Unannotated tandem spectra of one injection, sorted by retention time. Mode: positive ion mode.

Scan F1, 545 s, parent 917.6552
strong (>30%): 917.650
medium (5-30%): 117.089 205.121 215.145 257.221 345.211 776.635 913.700 915.619 915.710

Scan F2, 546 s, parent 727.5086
strong (>30%): 727.509
medium (5-30%): 197.134 233.084 291.041 557.234 708.563 724.546 725.366 725.507 725.564

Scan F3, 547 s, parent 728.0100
strong (>30%): 728.014
medium (5-30%): 244.168 284.833 365.988 387.242 404.976 525.353 724.567 725.460 725.532

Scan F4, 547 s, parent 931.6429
strong (>30%): 931.641
medium (5-30%): 123.083 434.181 527.131 687.481 715.528 903.652 927.630 929.575 929.690

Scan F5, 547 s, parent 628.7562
strong (>30%): 628.761
medium (5-30%): 117.092 190.902 387.240 609.536 625.307 625.437 625.524 625.915
weak (<5%): 97.065

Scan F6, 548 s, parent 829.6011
strong (>30%): 829.602
medium (5-30%): 827.598
weak (<5%): 227.203 233.177 357.178 441.311 545.416 684.477 825.581 825.637

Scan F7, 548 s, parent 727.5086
strong (>30%): 727.505
medium (5-30%): 249.149 350.212 429.249 640.961 663.149 723.454 724.473 725.015 725.530

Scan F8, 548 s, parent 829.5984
strong (>30%): 829.601
weak (<5%): 205.093 227.200 663.469 674.518 692.003 825.546 825.596 826.568 827.663

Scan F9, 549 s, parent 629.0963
strong (>30%): 629.089
medium (5-30%): 149.130 190.904 227.809 305.867 306.202 411.366 625.435 627.374 627.509

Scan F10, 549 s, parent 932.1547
strong (>30%): 930.636 932.146
medium (5-30%): 115.079 197.146 255.168 365.998 612.913 654.669 928.651 929.641

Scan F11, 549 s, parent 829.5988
strong (>30%): 829.602
weak (<5%): 137.108 233.174 268.946 268.990 284.809 825.536 826.555 827.569 827.648

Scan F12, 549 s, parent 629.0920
strong (>30%): 629.095
medium (5-30%): 80.946 176.080 190.902 215.162 370.367 554.363 605.607 625.504 626.497

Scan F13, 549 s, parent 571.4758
strong (>30%): 411.361 412.365
medium (5-30%): 111.118 167.095 190.893 261.133 381.353 389.035 391.204 412.787

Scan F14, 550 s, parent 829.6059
strong (>30%): 829.602
medium (5-30%): 827.579
weak (<5%): 227.200 255.127 256.233 269.184 825.599 826.557 826.697 827.626

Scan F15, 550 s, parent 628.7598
strong (>30%): 628.764
medium (5-30%): 157.107 203.061 262.137 267.174 297.260 301.054 409.254 625.294 625.946

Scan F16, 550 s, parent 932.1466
strong (>30%): 932.146
medium (5-30%): 193.146 229.204 250.093 893.633 928.654 929.156 929.654 930.154 930.637

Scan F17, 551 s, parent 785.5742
strong (>30%): 785.577
medium (5-30%): 781.499 783.575
weak (<5%): 175.131 248.171 485.382 583.390 705.477 720.794 782.571

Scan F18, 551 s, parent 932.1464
strong (>30%): 932.146
medium (5-30%): 200.867 273.190 359.835 361.237 763.577 785.642 889.601 929.677 930.637

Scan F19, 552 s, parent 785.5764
strong (>30%): 785.576
weak (<5%): 108.088 117.091 137.109 175.132 731.108 781.531 782.551 782.614 783.599

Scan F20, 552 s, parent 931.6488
strong (>30%): 931.648
medium (5-30%): 291.037 445.274 573.415 865.844 924.271 927.602 927.831 928.653 929.687

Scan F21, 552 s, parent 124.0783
strong (>30%): 83.059 84.065

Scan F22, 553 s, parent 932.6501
strong (>30%): 932.640
medium (5-30%): 231.158 431.048 525.614 929.622 929.694 930.209 930.504 930.624 931.143

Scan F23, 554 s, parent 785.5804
strong (>30%): 785.576
medium (5-30%): 783.589
weak (<5%): 167.145 175.135 215.148 235.160 668.479 782.599 783.495 783.545

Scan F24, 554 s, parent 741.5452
strong (>30%): 741.549
medium (5-30%): 185.124 215.149 424.124 485.289 737.498 738.564 739.057 739.478 739.570

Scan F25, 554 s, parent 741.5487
strong (>30%): 741.547
medium (5-30%): 739.044 739.079 739.485
weak (<5%): 171.138 411.357 442.781 485.289 578.985 738.497

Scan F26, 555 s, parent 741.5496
strong (>30%): 741.549
medium (5-30%): 272.192 307.243 738.558 739.009 739.049 739.567
weak (<5%): 243.124 392.032 688.425

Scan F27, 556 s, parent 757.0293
strong (>30%): 757.031
medium (5-30%): 145.103 243.171 327.247 469.270 616.455 639.961 753.587 754.556 755.502

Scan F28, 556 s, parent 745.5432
strong (>30%): 741.550 742.553 743.547
medium (5-30%): 87.029 173.153 214.156 272.195 325.243 330.250 743.606

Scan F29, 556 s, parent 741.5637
strong (>30%): 122.107 209.079 214.156 243.169 454.316 738.508 738.546 739.051 739.486 739.561

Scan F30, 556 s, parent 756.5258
strong (>30%): 756.527
medium (5-30%): 177.113 188.113 253.106 325.162 469.231 589.426 753.512 753.586 754.578
